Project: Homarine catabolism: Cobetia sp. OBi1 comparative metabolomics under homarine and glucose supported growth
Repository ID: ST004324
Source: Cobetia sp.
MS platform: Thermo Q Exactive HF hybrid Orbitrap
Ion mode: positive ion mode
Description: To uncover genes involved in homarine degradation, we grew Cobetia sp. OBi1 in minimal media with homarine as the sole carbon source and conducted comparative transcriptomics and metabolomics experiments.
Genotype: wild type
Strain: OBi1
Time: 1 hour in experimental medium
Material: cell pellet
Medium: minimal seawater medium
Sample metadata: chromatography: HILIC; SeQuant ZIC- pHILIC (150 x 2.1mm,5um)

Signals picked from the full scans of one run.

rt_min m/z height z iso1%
13.32 203.007 2.7e4 - -
13.32 298.903 1.6e4 - -
13.32 276.921 1.6e4 - -
13.32 242.907 1.3e4 - -
13.32 236.900 1.1e4 - -
13.32 216.095 8.7e3 - -
13.34 201.973 9.3e3 - -
13.34 172.976 8.1e3 - -
13.34 179.035 7.8e3 - -
13.35 142.948 8.0e4 - -
13.35 151.035 1.6e4 - -
13.35 158.922 1.1e4 - -
13.35 115.050 9.9e3 - -
13.35 180.904 8.5e3 - -
13.35 492.324 7.8e3 - -
13.37 141.051 6.1e4 1 11
13.37 243.073 2.5e4 - -
13.37 364.065 2.2e4 - -
13.37 369.051 2.1e4 - -
13.39 382.978 1.3e4 - -
13.39 191.018 9.5e3 - -
13.42 360.996 4.3e4 - -
13.42 298.993 1.6e4 - -
13.42 99.044 1.6e4 - -
13.42 302.993 1.0e4 - -
13.42 320.975 9.0e3 - -
13.44 140.011 5.1e4 - -
13.44 305.001 3.9e4 - -
13.44 217.970 2.0e4 - -
13.44 356.041 1.0e4 - -
13.44 521.067 9.6e3 - -
13.44 128.107 9.0e3 - -
13.44 472.084 8.0e3 - -
13.44 120.081 7.9e3 - -
13.46 243.027 7.2e4 - -
13.46 315.059 7.0e4 1 17
13.46 207.005 4.3e4 - -
13.46 341.104 3.8e4 - -
13.46 559.116 3.3e4 - -
13.46 537.133 3.3e4 - -
13.46 92.071 2.5e4 - -
13.46 339.015 2.1e4 - -
13.46 362.081 1.9e4 - -
13.46 337.041 1.7e4 - -
13.46 419.045 1.6e4 - -
13.46 637.092 8.3e3 - -
13.48 98.985 7.7e4 - -
13.48 553.199 6.9e4 1 20
13.48 260.077 6.4e4 1 12
13.48 575.182 4.9e4 - -
13.48 340.099 3.7e4 - -
13.48 355.080 3.2e4 - -
13.48 168.066 2.2e4 - -
13.48 597.164 1.9e4 - -
13.48 189.020 1.8e4 - -
13.48 508.003 1.6e4 - -
13.48 259.093 1.5e4 - -
13.48 377.063 1.4e4 - -
13.48 151.012 1.4e4 - -
13.48 397.050 1.3e4 - -
13.48 335.156 1.2e4 - -
13.48 122.060 8.0e3 - -
13.48 144.102 7.6e3 - -
13.49 214.071 4.1e4 - -
13.49 581.096 1.0e4 - -
13.51 343.049 2.8e4 - -
13.51 570.999 2.1e4 - -
13.51 336.070 1.5e4 - -
13.51 71.050 1.0e4 - -
13.51 275.278 9.5e3 - -
13.51 488.191 9.3e3 - -
13.51 615.110 8.6e3 - -
13.53 320.145 1.9e4 - -
13.53 306.095 1.5e4 - -
13.53 576.184 1.3e4 - -
13.53 270.148 1.2e4 - -
13.53 181.015 1.0e4 - -
13.55 188.128 8.4e3 - -
13.56 143.101 1.2e4 - -
13.58 319.114 2.8e4 - -
13.58 405.009 1.5e4 - -
13.58 426.992 1.2e4 - -
13.58 180.109 1.1e4 - -
13.58 467.199 9.8e3 - -
13.58 451.132 8.3e3 - -
13.58 180.982 8.0e3 - -
13.58 170.027 7.9e3 - -
13.60 276.081 1.0e4 - -
13.60 269.080 8.7e3 - -
13.62 257.049 1.2e4 - -
13.62 145.097 8.3e3 - -
13.63 229.059 3.3e4 - -
13.63 254.099 1.6e4 - -
13.63 156.150 8.2e3 - -
13.63 180.904 8.0e3 - -
13.65 235.067 6.5e4 - -
13.65 422.036 4.1e4 - -
13.65 173.092 3.3e4 - -
13.65 744.083 2.6e4 - -
13.65 333.177 2.0e4 - -
13.65 106.053 1.9e4 - -
13.65 285.069 1.5e4 - -
13.65 192.100 1.0e4 - -
13.65 251.041 8.6e3 - -
13.65 82.014 8.1e3 - -
13.67 263.088 7.7e4 1 10
13.67 174.076 3.7e4 - -
13.67 335.978 9.7e3 - -
13.67 242.999 8.9e3 - -
13.67 109.101 8.6e3 - -
13.67 220.133 8.5e3 - -
13.67 260.151 8.0e3 - -
13.68 80.948 1.1e4 - -
13.68 340.082 1.1e4 - -
13.68 192.024 9.2e3 - -
13.68 209.154 7.7e3 - -
13.70 161.092 6.3e4 - -
13.70 141.074 5.8e4 - -
13.70 201.135 2.2e4 - -
13.70 290.098 1.8e4 - -
13.70 144.066 1.2e4 - -
13.70 115.050 9.1e3 - -
13.70 357.099 9.0e3 - -
13.70 128.082 8.9e3 - -
13.72 144.079 5.8e4 - -
13.72 333.034 1.6e4 - -
13.72 300.985 1.1e4 - -
13.72 68.050 1.0e4 - -
13.72 132.077 8.6e3 - -
13.72 240.143 8.0e3 - -
13.74 164.921 6.3e4 - -
13.74 180.894 1.6e4 - -
13.74 318.893 1.1e4 - -
13.74 262.897 9.0e3 - -
13.74 286.249 9.0e3 - -
13.74 230.964 7.8e3 - -
13.76 262.888 4.8e4 - -
13.76 183.965 4.6e4 - -
13.76 176.962 3.7e4 - -
13.76 198.944 2.8e4 - -
13.76 208.982 2.8e4 - -
13.76 312.041 2.6e4 - -
13.76 158.913 2.3e4 - -
13.76 166.015 2.2e4 - -
13.76 224.979 2.0e4 - -
13.76 279.003 2.0e4 - -
13.76 220.916 1.9e4 - -
13.76 278.862 1.4e4 - -
13.76 286.960 1.0e4 - -
13.76 226.180 9.5e3 - -
13.76 264.978 9.5e3 - -
13.76 260.992 8.1e3 - -
13.76 296.030 8.1e3 - -
13.77 259.148 5.1e4 - -
13.77 257.933 3.2e4 - -
13.77 106.066 2.6e4 - -
13.77 409.019 1.7e4 - -
13.77 310.959 1.3e4 - -
13.79 96.056 7.3e4 - -
13.79 187.000 6.1e4 - -
13.79 120.056 3.7e4 - -
13.79 69.045 3.5e4 - -
13.79 84.056 3.0e4 - -
13.79 86.097 2.6e4 - -
13.79 85.051 2.0e4 - -
13.79 140.995 2.0e4 - -
13.79 134.096 1.6e4 - -
13.79 120.081 1.3e4 - -
13.79 158.097 1.0e4 - -
13.79 82.066 8.7e3 - -
13.81 215.081 6.5e4 - -
13.81 73.085 1.1e4 - -
13.82 204.027 2.1e4 - -
13.82 148.112 1.2e4 - -
13.82 140.143 9.1e3 - -
13.82 536.166 8.6e3 - -
13.82 156.138 7.7e3 - -
13.84 158.154 5.4e4 - -
13.84 250.942 1.6e4 - -
13.86 177.045 2.7e4 - -
13.86 60.067 1.7e4 - -
13.86 252.940 1.2e4 - -
13.86 404.064 1.1e4 - -
13.86 637.023 1.0e4 - -
13.86 220.170 8.2e3 - -
13.87 61.048 5.6e4 - -
13.87 580.919 2.5e4 - -
13.87 292.039 2.4e4 - -
13.87 160.019 1.5e4 - -
13.87 407.033 1.2e4 - -
13.87 333.969 1.2e4 - -
13.87 325.999 9.2e3 - -
13.89 301.048 4.7e4 - -
13.89 690.972 2.3e4 - -
13.89 210.058 2.0e4 - -
13.89 254.973 2.0e4 - -
13.89 462.979 1.9e4 - -
13.89 599.955 1.9e4 - -
13.89 114.559 1.8e4 - -
13.89 393.956 1.8e4 - -
